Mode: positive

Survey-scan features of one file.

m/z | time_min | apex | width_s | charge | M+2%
165.126 | 7.54 | 1.1e2 | 4 | - | -
1044.621 | 7.59 | 8.6e1 | 3 | - | -
362.286 | 7.59 | 7.5e1 | 5 | - | -
714.381 | 7.59 | 2.0e3 | 4 | 1 | 21
353.219 | 7.59 | 8.8e2 | 3 | - | -
277.208 | 7.59 | 7.3e2 | 5 | - | -
195.130 | 7.59 | 6.3e2 | 4 | - | -
717.391 | 7.59 | 6.1e2 | 4 | 1 | 42
507.357 | 7.59 | 3.9e2 | 4 | 1 | -
685.430 | 7.59 | 3.2e2 | 4 | - | -
149.129 | 7.59 | 2.6e2 | 4 | - | -
213.146 | 7.59 | 2.3e2 | 4 | - | -
354.230 | 7.59 | 2.3e2 | 4 | - | -
489.345 | 7.59 | 1.9e2 | 4 | 1 | -
712.388 | 7.59 | 1.4e2 | 4 | 1 | -
625.457 | 7.59 | 1.4e2 | 3 | 1 | 10
266.059 | 7.59 | 1.3e2 | 5 | - | -
369.192 | 7.59 | 1.3e2 | 4 | - | -
177.124 | 7.59 | 1.3e2 | 6 | 1 | -
159.114 | 7.59 | 1.3e2 | 4 | - | -
1097.534 | 7.59 | 9.9e1 | 3 | 1 | 39
348.272 | 7.59 | 9.4e1 | 5 | - | -
133.101 | 7.59 | 8.0e1 | 4 | 1 | -
296.225 | 7.60 | 2.9e2 | 4 | - | -
683.455 | 7.60 | 2.2e2 | 4 | 1 | -
278.216 | 7.60 | 1.7e2 | 4 | - | -
385.160 | 7.60 | 1.5e2 | 6 | - | -
307.083 | 7.60 | 1.3e2 | 6 | 1 | -
366.144 | 7.60 | 1.3e2 | 6 | - | -
348.267 | 7.60 | 9.7e1 | 3 | - | -
135.115 | 7.60 | 8.6e1 | 4 | - | -
376.299 | 7.60 | 8.0e1 | 6 | - | -
482.221 | 7.70 | 6.6e2 | 4 | - | -
179.135 | 7.70 | 6.3e2 | 4 | - | -
161.127 | 7.70 | 5.1e2 | 4 | - | -
483.227 | 7.70 | 3.8e2 | 4 | - | -
238.060 | 7.70 | 1.6e2 | 6 | - | -
269.080 | 7.70 | 1.6e2 | 5 | - | -
180.145 | 7.70 | 1.3e2 | 4 | - | -
453.265 | 7.70 | 1.3e2 | 3 | - | -
162.135 | 7.70 | 1.0e2 | 3 | - | -
197.151 | 7.71 | 2.3e2 | 5 | - | -
485.230 | 7.71 | 1.3e2 | 4 | 1 | 41
238.064 | 7.71 | 1.3e2 | 5 | - | -
271.082 | 7.71 | 1.1e2 | 6 | - | -
484.237 | 7.71 | 8.6e1 | 4 | - | -
279.088 | 7.72 | 1.3e2 | 6 | - | -
257.222 | 7.93 | 7.9e1 | 4 | - | -
549.294 | 7.95 | 5.1e2 | 5 | 1 | 8
638.229 | 7.95 | 1.5e2 | 5 | 1 | -
301.248 | 7.95 | 1.3e2 | 5 | 1 | -
531.281 | 7.95 | 9.5e1 | 4 | 1 | -
567.305 | 7.96 | 2.4e2 | 4 | 1 | -
531.288 | 7.96 | 1.1e2 | 4 | - | -
387.167 | 9.12 | 1.4e3 | 6 | - | -
388.176 | 9.12 | 4.6e2 | 7 | 1 | -
432.229 | 9.12 | 3.1e2 | 10 | 1 | -
404.201 | 9.12 | 2.5e2 | 7 | - | -
409.155 | 9.12 | 1.9e2 | 7 | - | -
466.214 | 9.12 | 1.7e2 | 6 | - | -
121.064 | 9.12 | 1.5e2 | 7 | 1 | -
405.210 | 9.12 | 8.6e1 | 4 | - | -
105.068 | 9.12 | 2.3e2 | 7 | - | -
474.240 | 9.12 | 1.6e2 | 7 | 1 | -
790.363 | 9.13 | 1.4e2 | 6 | 1 | -
267.119 | 9.13 | 1.2e2 | 8 | 1 | -
425.129 | 9.13 | 8.3e1 | 7 | - | -
418.217 | 9.16 | 1.7e2 | 11 | - | -
183.078 | 9.90 | 1.0e2 | 7 | - | -
415.206 | 10.07 | 7.5e1 | 7 | - | -
158.960 | 10.11 | 1.0e2 | 24 | - | -
346.292 | 10.22 | 8.2e1 | 8 | 1 | -
360.305 | 10.24 | 1.0e2 | 13 | - | -
730.274 | 10.28 | 1.6e2 | 6 | 1 | -
699.340 | 10.29 | 2.2e2 | 10 | 1 | -
367.141 | 10.29 | 1.3e2 | 6 | 2 | -
731.275 | 10.29 | 1.2e2 | 10 | - | -
335.251 | 10.29 | 9.1e1 | 5 | - | -
695.392 | 10.29 | 8.9e1 | 12 | - | -
659.349 | 10.30 | 2.0e2 | 10 | - | -
705.313 | 10.30 | 7.9e1 | 9 | 2 | -
261.218 | 10.31 | 1.1e2 | 9 | - | -
695.383 | 10.31 | 8.6e1 | 5 | - | -
353.261 | 10.32 | 4.7e2 | 11 | - | -
497.300 | 10.32 | 2.1e2 | 11 | - | -
694.387 | 10.33 | 2.4e2 | 11 | - | -
404.330 | 10.35 | 1.1e2 | 11 | - | -
261.222 | 10.35 | 9.0e1 | 5 | - | -
390.313 | 10.36 | 8.0e1 | 13 | 1 | -
700.348 | 10.36 | 7.7e1 | 7 | - | -
660.352 | 10.37 | 8.0e1 | 9 | - | -
367.139 | 10.38 | 1.1e2 | 4 | - | -
335.255 | 10.39 | 9.8e1 | 7 | - | -
476.267 | 10.42 | 3.3e2 | 11 | 1 | -
404.335 | 10.42 | 9.7e1 | 4 | - | -
518.310 | 10.47 | 1.1e3 | 11 | 1 | -
158.960 | 10.47 | 8.1e1 | 50 | - | -
520.274 | 10.50 | 2.1e2 | 11 | - | -
353.261 | 10.56 | 5.8e2 | 11 | 1 | -
699.341 | 10.56 | 3.1e2 | 11 | - | -
694.385 | 10.56 | 3.0e2 | 11 | 1 | 14
730.271 | 10.57 | 2.0e2 | 11 | 1 | -
335.251 | 10.57 | 1.4e2 | 7 | - | -
261.218 | 10.58 | 1.2e2 | 8 | - | -
367.143 | 10.58 | 8.6e1 | 11 | - | -
335.254 | 10.59 | 1.4e2 | 11 | - | -
700.348 | 10.59 | 1.2e2 | 10 | - | -
261.220 | 10.64 | 1.0e2 | 4 | - | -
476.267 | 10.65 | 4.5e2 | 11 | - | -
477.271 | 10.67 | 1.3e2 | 11 | - | -
518.311 | 10.71 | 9.3e2 | 12 | 1 | -
278.218 | 10.94 | 1.2e2 | 12 | 1 | -
277.210 | 10.96 | 5.6e2 | 11 | - | -
505.247 | 11.12 | 9.4e1 | 6 | - | -
478.280 | 11.19 | 9.8e2 | 12 | 1 | 6
333.237 | 11.19 | 3.4e2 | 13 | 1 | -
505.248 | 11.21 | 9.5e1 | 4 | 1 | -
520.323 | 11.24 | 2.3e3 | 12 | - | -
521.330 | 11.26 | 7.3e2 | 11 | - | -
337.270 | 11.30 | 1.0e2 | 12 | 1 | -
353.261 | 11.31 | 2.5e2 | 5 | - | -
497.301 | 11.31 | 7.8e1 | 11 | - | -
353.264 | 11.32 | 2.3e2 | 12 | 1 | 14
522.282 | 11.34 | 4.7e2 | 4 | - | -
579.271 | 11.34 | 2.7e2 | 12 | 1 | 16
580.271 | 11.36 | 9.4e1 | 10 | - | -
523.278 | 11.37 | 1.2e2 | 6 | - | -
522.272 | 11.39 | 3.9e2 | 3 | - | -
635.197 | 11.39 | 7.5e1 | 12 | - | -
333.236 | 11.40 | 7.6e1 | 3 | - | -
480.289 | 11.42 | 9.4e1 | 5 | - | -
560.372 | 11.42 | 8.5e1 | 8 | - | -
537.291 | 11.42 | 1.1e2 | 10 | - | -
478.279 | 11.45 | 1.5e3 | 12 | - | -
522.284 | 11.45 | 4.2e2 | 2 | 1 | -
507.263 | 11.48 | 7.9e1 | 5 | - | -
479.286 | 11.50 | 4.0e2 | 13 | - | -
520.322 | 11.51 | 2.5e3 | 12 | 1 | -
469.226 | 11.52 | 1.0e2 | 12 | 1 | -
480.294 | 11.53 | 9.3e1 | 9 | - | -
487.237 | 11.54 | 1.9e2 | 12 | 1 | -
507.257 | 11.55 | 8.3e1 | 6 | - | -
335.254 | 11.56 | 3.2e2 | 13 | 1 | -
336.262 | 11.56 | 8.8e1 | 7 | - | -
546.349 | 11.57 | 1.0e2 | 10 | - | -
507.267 | 11.57 | 8.3e1 | 6 | - | -
537.293 | 11.58 | 2.3e2 | 12 | 1 | -
560.370 | 11.58 | 1.4e2 | 8 | - | -
353.262 | 11.59 | 3.8e2 | 12 | 1 | -
335.251 | 11.59 | 3.4e2 | 6 | - | -
261.220 | 11.61 | 8.7e1 | 9 | - | -
579.275 | 11.66 | 1.6e2 | 12 | 1 | -
337.268 | 11.74 | 1.9e2 | 13 | 1 | -
597.293 | 11.74 | 1.3e2 | 13 | - | -
522.268 | 11.75 | 1.6e2 | 5 | - | -
279.228 | 11.75 | 1.8e2 | 13 | 1 | -
522.273 | 11.84 | 1.9e2 | 9 | - | -
496.330 | 11.85 | 1.7e2 | 11 | - | -
433.228 | 11.98 | 1.1e2 | 9 | - | -
484.376 | 12.01 | 1.2e2 | 11 | - | -
335.260 | 12.02 | 3.1e2 | 7 | - | -
468.377 | 12.02 | 8.6e1 | 11 | - | -
357.255 | 12.03 | 1.4e2 | 11 | 1 | -
379.296 | 12.03 | 1.0e2 | 5 | - | -
424.352 | 12.04 | 1.4e2 | 11 | 1 | -
401.281 | 12.05 | 1.7e2 | 11 | - | -
445.308 | 12.06 | 9.7e1 | 11 | - | -
440.351 | 12.07 | 1.4e2 | 12 | - | -
379.300 | 12.07 | 1.3e2 | 10 | - | -
410.342 | 12.07 | 1.0e2 | 12 | 1 | -
528.401 | 12.07 | 8.2e1 | 9 | - | -
366.319 | 12.08 | 8.3e1 | 4 | - | -
335.268 | 12.08 | 2.3e2 | 7 | - | -
454.286 | 12.10 | 4.7e2 | 12 | 1 | 6
380.328 | 12.10 | 1.8e2 | 12 | - | -
396.325 | 12.10 | 1.0e2 | 8 | - | -
424.358 | 12.12 | 1.5e2 | 5 | - | -
366.314 | 12.12 | 8.4e1 | 6 | - | -
396.328 | 12.13 | 9.3e1 | 3 | - | -
336.291 | 12.13 | 8.0e1 | 5 | - | -
496.326 | 12.16 | 1.5e3 | 12 | - | -
522.344 | 12.22 | 5.2e2 | 12 | - | -
579.281 | 12.23 | 9.6e1 | 15 | - | -
497.332 | 12.25 | 4.2e2 | 12 | - | -
523.347 | 12.25 | 1.7e2 | 12 | 1 | -
480.301 | 12.47 | 9.6e1 | 5 | - | -
522.344 | 12.54 | 5.0e2 | 11 | 1 | -
509.277 | 12.95 | 7.8e1 | 15 | - | -
545.372 | 13.07 | 1.5e2 | 14 | - | -
531.389 | 13.07 | 1.1e2 | 14 | 1 | -
435.247 | 13.23 | 8.7e1 | 3 | - | -
338.274 | 13.24 | 9.5e1 | 8 | - | -
337.268 | 13.28 | 4.0e2 | 15 | - | -
491.163 | 13.28 | 8.0e1 | 16 | - | -
435.242 | 13.28 | 1.1e2 | 11 | - | -
263.234 | 13.28 | 7.7e1 | 13 | - | -
417.235 | 13.29 | 1.8e2 | 14 | 1 | -
483.260 | 13.52 | 9.3e1 | 7 | - | -
447.243 | 13.60 | 2.3e2 | 19 | 1 | -
312.257 | 13.61 | 1.9e2 | 18 | - | -
539.182 | 13.61 | 1.5e2 | 19 | - | -
465.255 | 13.61 | 3.0e2 | 11 | - | -
270.093 | 13.61 | 8.8e1 | 12 | - | -
302.976 | 13.62 | 8.8e1 | 10 | - | -
483.259 | 13.63 | 1.1e2 | 4 | - | -
311.251 | 13.65 | 7.6e2 | 20 | - | -
465.252 | 13.65 | 3.0e2 | 11 | - | -
270.090 | 13.65 | 8.7e1 | 20 | - | -
541.181 | 13.65 | 7.8e1 | 3 | - | -
505.243 | 13.66 | 1.5e2 | 18 | - | -
483.266 | 13.66 | 1.2e2 | 11 | 1 | -
965.523 | 13.66 | 1.1e2 | 9 | 1 | -
466.255 | 13.69 | 9.4e1 | 15 | - | -
336.319 | 13.78 | 1.3e2 | 7 | - | -
417.232 | 13.78 | 9.4e1 | 15 | - | -
417.238 | 13.79 | 9.5e1 | 11 | - | -
524.361 | 13.85 | 1.2e2 | 7 | - | -
263.232 | 14.11 | 7.5e1 | 6 | - | -
263.236 | 14.12 | 8.0e1 | 7 | 1 | -
337.271 | 14.13 | 1.0e2 | 11 | - | -
352.316 | 14.17 | 1.7e2 | 7 | - | -
337.143 | 14.17 | 7.9e1 | 7 | - | -
335.147 | 14.18 | 2.1e2 | 7 | - | -
279.227 | 14.20 | 4.3e2 | 7 | 1 | -
280.235 | 14.20 | 9.9e1 | 6 | - | -
733.437 | 14.27 | 2.5e2 | 8 | 1 | 15
733.432 | 14.27 | 2.6e2 | 7 | 1 | 14
711.455 | 14.27 | 2.5e2 | 7 | 1 | -
549.406 | 14.27 | 1.9e2 | 9 | 1 | -
384.186 | 14.27 | 1.3e2 | 5 | - | -
728.483 | 14.27 | 1.1e2 | 7 | 1 | -
497.300 | 14.27 | 9.6e1 | 9 | - | -
531.394 | 14.28 | 4.1e2 | 8 | 1 | -
600.404 | 14.32 | 1.2e2 | 6 | 1 | -
599.400 | 14.32 | 1.1e2 | 8 | - | -
617.408 | 14.34 | 1.2e2 | 6 | - | -
633.404 | 14.35 | 1.6e2 | 6 | - | -
616.405 | 14.35 | 1.0e2 | 7 | - | -
505.238 | 14.41 | 9.0e1 | 3 | - | -
539.183 | 14.52 | 1.5e2 | 10 | - | -
270.093 | 14.59 | 1.1e2 | 21 | - | -
448.248 | 14.61 | 1.3e2 | 30 | - | -
465.252 | 14.64 | 5.1e2 | 30 | 1 | -
539.181 | 14.64 | 1.6e2 | 26 | 1 | -
447.242 | 14.65 | 5.0e2 | 30 | - | -
311.254 | 14.65 | 1.6e2 | 17 | - | -
256.260 | 14.66 | 2.8e2 | 6 | 1 | -
737.351 | 14.69 | 7.9e1 | 5 | - | -
637.290 | 14.70 | 7.0e2 | 5 | 1 | -
682.352 | 14.70 | 1.7e2 | 6 | - | -
659.275 | 14.70 | 9.3e1 | 5 | - | -
654.316 | 14.71 | 1.6e2 | 6 | - | -
529.379 | 14.71 | 1.0e2 | 7 | - | -
311.253 | 14.71 | 1.6e2 | 14 | - | -
541.184 | 14.71 | 1.1e2 | 12 | - | -
270.092 | 14.71 | 9.7e1 | 17 | - | -
731.420 | 14.72 | 1.3e2 | 6 | 1 | 15
505.244 | 14.73 | 1.6e2 | 33 | - | -
485.282 | 14.80 | 7.9e1 | 10 | - | -
467.272 | 14.81 | 9.7e1 | 14 | 1 | -
467.265 | 14.82 | 9.4e1 | 11 | 1 | -
314.276 | 14.82 | 7.8e1 | 3 | - | -
282.274 | 14.91 | 4.4e2 | 7 | - | -
283.281 | 14.92 | 1.1e2 | 6 | - | -
184.983 | 14.92 | 7.9e1 | 3 | - | -
314.274 | 14.99 | 9.6e1 | 19 | - | -
467.268 | 14.99 | 9.3e1 | 24 | 1 | -
354.331 | 15.04 | 1.7e2 | 5 | - | -
339.160 | 15.04 | 1.0e2 | 6 | 1 | -
313.268 | 15.04 | 4.0e2 | 47 | - | -
541.194 | 15.04 | 1.6e2 | 40 | 1 | -
336.321 | 15.04 | 9.6e1 | 9 | - | -
337.163 | 15.05 | 2.1e2 | 6 | - | -
485.283 | 15.07 | 8.8e1 | 5 | - | -
508.264 | 15.08 | 8.4e1 | 37 | - | -
141.982 | 15.10 | 9.0e1 | 19 | - | -
485.277 | 15.10 | 7.7e1 | 9 | - | -
184.985 | 15.11 | 1.1e2 | 42 | 1 | -
112.014 | 15.12 | 4.3e2 | 53 | - | -
140.992 | 15.14 | 9.4e1 | 9 | - | -
308.290 | 15.15 | 1.0e2 | 5 | - | -
243.882 | 15.15 | 8.9e1 | 39 | - | -
507.260 | 15.16 | 2.7e2 | 40 | - | -
143.960 | 15.17 | 1.1e2 | 49 | - | -
100.507 | 15.19 | 2.2e2 | 48 | - | -
314.271 | 15.19 | 1.0e2 | 6 | - | -
139.987 | 15.20 | 2.1e2 | 52 | - | -
111.520 | 15.20 | 1.5e2 | 47 | - | -
112.517 | 15.22 | 9.3e1 | 23 | - | -
111.014 | 15.23 | 8.3e2 | 60 | - | -
113.015 | 15.23 | 9.1e1 | 48 | - | -
314.276 | 15.25 | 7.8e1 | 5 | - | -
141.982 | 15.31 | 9.9e1 | 5 | - | -
184.983 | 15.34 | 1.1e2 | 5 | - | -
593.263 | 15.36 | 9.3e2 | 4 | 1 | -
592.261 | 15.36 | 8.2e1 | 3 | - | -
112.516 | 15.36 | 7.6e1 | 23 | - | -
541.196 | 15.41 | 7.9e1 | 4 | - | -
140.994 | 15.42 | 7.9e1 | 9 | - | -
334.308 | 15.46 | 1.0e2 | 4 | - | -
184.982 | 15.47 | 1.0e2 | 4 | - | -
384.339 | 15.65 | 9.9e1 | 5 | - | -
338.336 | 15.72 | 3.4e2 | 10 | 1 | -
406.321 | 15.72 | 2.3e2 | 6 | - | -
384.342 | 15.73 | 1.3e2 | 6 | - | -
184.984 | 15.75 | 7.8e1 | 7 | - | -
395.212 | 15.83 | 2.5e2 | 4 | 1 | 39
284.287 | 16.02 | 8.0e2 | 4 | - | -
285.294 | 16.02 | 1.8e2 | 5 | - | -
600.415 | 16.05 | 1.0e2 | 5 | - | -
367.278 | 16.07 | 3.5e2 | 4 | 1 | -
310.283 | 16.08 | 2.1e3 | 3 | - | -
311.305 | 16.08 | 1.0e3 | 4 | 1 | -
620.603 | 16.08 | 1.1e2 | 7 | - | -
310.730 | 16.08 | 9.0e1 | 3 | - | -
293.280 | 16.08 | 2.1e2 | 5 | 1 | -
619.596 | 16.08 | 1.3e2 | 3 | - | -
608.599 | 16.19 | 7.5e1 | 6 | - | -
338.337 | 16.22 | 1.2e2 | 11 | - | -
336.315 | 16.23 | 1.2e3 | 4 | - | -
337.324 | 16.23 | 3.8e2 | 4 | - | -
319.295 | 16.23 | 3.6e2 | 4 | 1 | -
290.204 | 16.24 | 8.2e1 | 4 | - | -
578.548 | 16.27 | 7.6e1 | 16 | - | -
144.981 | 16.33 | 8.7e1 | 67 | - | -
606.578 | 16.45 | 8.6e1 | 18 | - | -
324.322 | 16.58 | 2.1e2 | 5 | - | -
101.070 | 16.62 | 1.5e2 | 53 | - | -
144.981 | 16.66 | 8.4e1 | 63 | - | -
413.257 | 16.70 | 9.6e2 | 4 | 1 | -
391.277 | 16.70 | 7.3e2 | 4 | 1 | -
803.531 | 16.70 | 2.0e2 | 4 | 1 | -
149.021 | 16.71 | 1.9e2 | 4 | 1 | -
436.341 | 16.71 | 9.7e1 | 6 | 1 | -
279.156 | 16.71 | 8.5e1 | 5 | - | -
393.291 | 16.73 | 2.8e2 | 4 | - | -
101.070 | 16.77 | 1.4e2 | 23 | - | -
536.154 | 16.96 | 8.9e1 | 5 | 1 | 28
594.582 | 17.00 | 7.5e1 | 7 | - | -
250.175 | 17.03 | 2.6e2 | 6 | 1 | -
675.658 | 17.05 | 4.9e3 | 3 | 1 | 10
338.766 | 17.05 | 2.0e3 | 3 | - | -
338.873 | 17.05 | 2.0e3 | 2 | - | -
321.307 | 17.05 | 8.6e2 | 4 | - | -
338.609 | 17.05 | 5.1e2 | 3 | - | -
406.318 | 17.05 | 5.0e2 | 4 | - | -
228.192 | 17.05 | 2.6e2 | 5 | - | -
322.314 | 17.05 | 2.5e2 | 3 | 1 | -
339.503 | 17.05 | 1.4e2 | 3 | - | -
303.299 | 17.05 | 9.3e1 | 3 | - | -
406.323 | 17.06 | 4.8e2 | 4 | 1 | -
697.642 | 17.06 | 1.9e2 | 3 | 1 | -
360.322 | 17.06 | 1.3e2 | 4 | 1 | -
374.300 | 17.06 | 7.9e1 | 4 | - | -
266.169 | 17.06 | 2.1e2 | 4 | - | -
959.549 | 17.06 | 1.4e2 | 6 | - | -
312.321 | 17.07 | 5.1e2 | 3 | - | -
313.328 | 17.07 | 1.2e2 | 4 | - | -
596.581 | 17.10 | 7.8e1 | 3 | - | -
618.580 | 17.12 | 9.5e1 | 17 | - | -
594.583 | 17.12 | 8.5e1 | 4 | - | -
566.545 | 17.12 | 8.2e1 | 20 | - | -
660.616 | 17.12 | 7.7e1 | 15 | - | -
648.612 | 17.12 | 7.6e1 | 5 | - | -
622.610 | 17.12 | 9.1e1 | 21 | - | -
664.638 | 17.14 | 8.2e1 | 7 | - | -
580.563 | 17.16 | 1.0e2 | 26 | - | -
582.580 | 17.16 | 8.7e1 | 10 | - | -
634.613 | 17.16 | 8.5e1 | 5 | - | -
616.563 | 17.16 | 7.7e1 | 12 | - | -
606.578 | 17.19 | 9.6e1 | 22 | - | -
650.641 | 17.20 | 8.9e1 | 15 | - | -
678.653 | 17.20 | 7.6e1 | 5 | - | -
674.627 | 17.21 | 8.1e1 | 4 | - | -
638.637 | 17.21 | 7.6e1 | 12 | - | -
634.605 | 17.22 | 1.1e2 | 18 | - | -
624.617 | 17.22 | 8.7e1 | 4 | - | -
620.592 | 17.23 | 9.6e1 | 11 | - | -
590.555 | 17.23 | 8.6e1 | 9 | - | -
650.626 | 17.23 | 8.5e1 | 5 | - | -
610.605 | 17.23 | 7.9e1 | 15 | - | -
568.560 | 17.23 | 8.9e1 | 7 | - | -
592.563 | 17.24 | 9.7e1 | 27 | - | -
648.624 | 17.25 | 8.7e1 | 18 | - | -
608.596 | 17.26 | 1.2e2 | 17 | 1 | 67
636.618 | 17.26 | 8.8e1 | 20 | - | -
594.577 | 17.27 | 1.0e2 | 19 | - | -
576.532 | 17.28 | 7.5e1 | 11 | - | -
674.624 | 17.28 | 8.7e1 | 7 | - | -
604.561 | 17.29 | 8.6e1 | 31 | 1 | -
646.606 | 17.29 | 8.3e1 | 14 | - | -
552.529 | 17.31 | 7.9e1 | 11 | - | -
708.496 | 17.32 | 8.0e2 | 8 | 1 | -
750.505 | 17.33 | 1.5e3 | 7 | 1 | 15
685.422 | 17.33 | 4.9e2 | 7 | 1 | -
663.442 | 17.33 | 4.5e2 | 7 | 1 | 13
763.501 | 17.33 | 4.1e2 | 7 | - | -
709.498 | 17.33 | 3.8e2 | 7 | 1 | -
747.510 | 17.33 | 1.3e2 | 6 | 1 | -
736.536 | 17.33 | 1.1e2 | 7 | - | -
